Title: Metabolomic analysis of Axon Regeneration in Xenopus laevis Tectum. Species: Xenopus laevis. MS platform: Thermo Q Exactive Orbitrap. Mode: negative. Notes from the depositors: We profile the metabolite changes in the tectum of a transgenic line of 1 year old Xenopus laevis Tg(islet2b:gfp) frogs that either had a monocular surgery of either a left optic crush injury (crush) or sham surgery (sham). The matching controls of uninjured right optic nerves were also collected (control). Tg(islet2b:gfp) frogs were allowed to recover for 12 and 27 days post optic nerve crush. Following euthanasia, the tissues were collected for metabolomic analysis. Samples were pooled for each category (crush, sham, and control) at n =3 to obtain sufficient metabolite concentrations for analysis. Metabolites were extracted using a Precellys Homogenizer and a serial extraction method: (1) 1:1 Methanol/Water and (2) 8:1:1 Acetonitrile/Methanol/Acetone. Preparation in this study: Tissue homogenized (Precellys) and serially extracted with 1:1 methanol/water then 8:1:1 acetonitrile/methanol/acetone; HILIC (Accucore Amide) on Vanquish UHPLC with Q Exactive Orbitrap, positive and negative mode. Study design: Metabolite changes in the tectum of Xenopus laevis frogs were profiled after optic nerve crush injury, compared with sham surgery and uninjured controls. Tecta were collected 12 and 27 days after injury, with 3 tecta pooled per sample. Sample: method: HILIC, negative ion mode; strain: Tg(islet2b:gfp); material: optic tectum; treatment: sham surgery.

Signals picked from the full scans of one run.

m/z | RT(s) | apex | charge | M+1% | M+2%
262.120 | 334 | 2.6e4 | - | - | -
225.796 | 334 | 2.2e4 | - | - | -
170.944 | 334 | 2.1e4 | - | - | -
258.916 | 334 | 1.9e4 | - | - | -
157.011 | 334 | 1.9e4 | - | - | -
135.075 | 334 | 1.8e4 | - | - | -
127.000 | 334 | 1.6e4 | - | - | -
248.887 | 334 | 1.5e4 | - | - | -
119.034 | 334 | 1.3e4 | - | - | -
254.906 | 334 | 1.2e4 | - | - | -
220.049 | 334 | 1.1e4 | - | - | -
185.021 | 334 | 1.1e4 | - | - | -
299.099 | 334 | 9.8e3 | - | - | -
275.108 | 334 | 9.3e3 | - | - | -
299.069 | 334 | 8.3e3 | - | - | -
218.033 | 334 | 7.6e3 | - | - | -
200.069 | 334 | 7.2e3 | - | - | -
174.040 | 334 | 6.6e3 | - | - | -
323.060 | 334 | 6.4e3 | - | - | -
208.934 | 334 | 6.4e3 | - | - | -
161.025 | 334 | 6.4e3 | - | - | -
227.794 | 334 | 6.3e3 | - | - | -
101.023 | 334 | 5.6e3 | - | - | -
308.099 | 334 | 4.7e3 | - | - | -
222.790 | 334 | 4.2e3 | - | - | -
247.890 | 334 | 4.1e3 | - | - | -
262.976 | 334 | 3.8e3 | - | - | -
283.946 | 334 | 3.7e3 | - | - | -
152.995 | 335 | 5.2e3 | - | - | -
196.022 | 335 | 3.7e3 | - | - | -
162.838 | 336 | 3.3e4 | - | - | -
230.078 | 336 | 7.4e3 | - | - | -
102.956 | 337 | 6.4e4 | - | - | -
186.103 | 337 | 3.5e4 | - | - | -
136.909 | 337 | 1.4e4 | - | - | -
215.033 | 341 | 8.5e4 | - | - | -
123.901 | 341 | 5.5e4 | - | - | -
190.928 | 341 | 5.2e4 | - | - | -
248.961 | 341 | 2.9e4 | - | - | -
160.841 | 341 | 2.5e4 | - | - | -
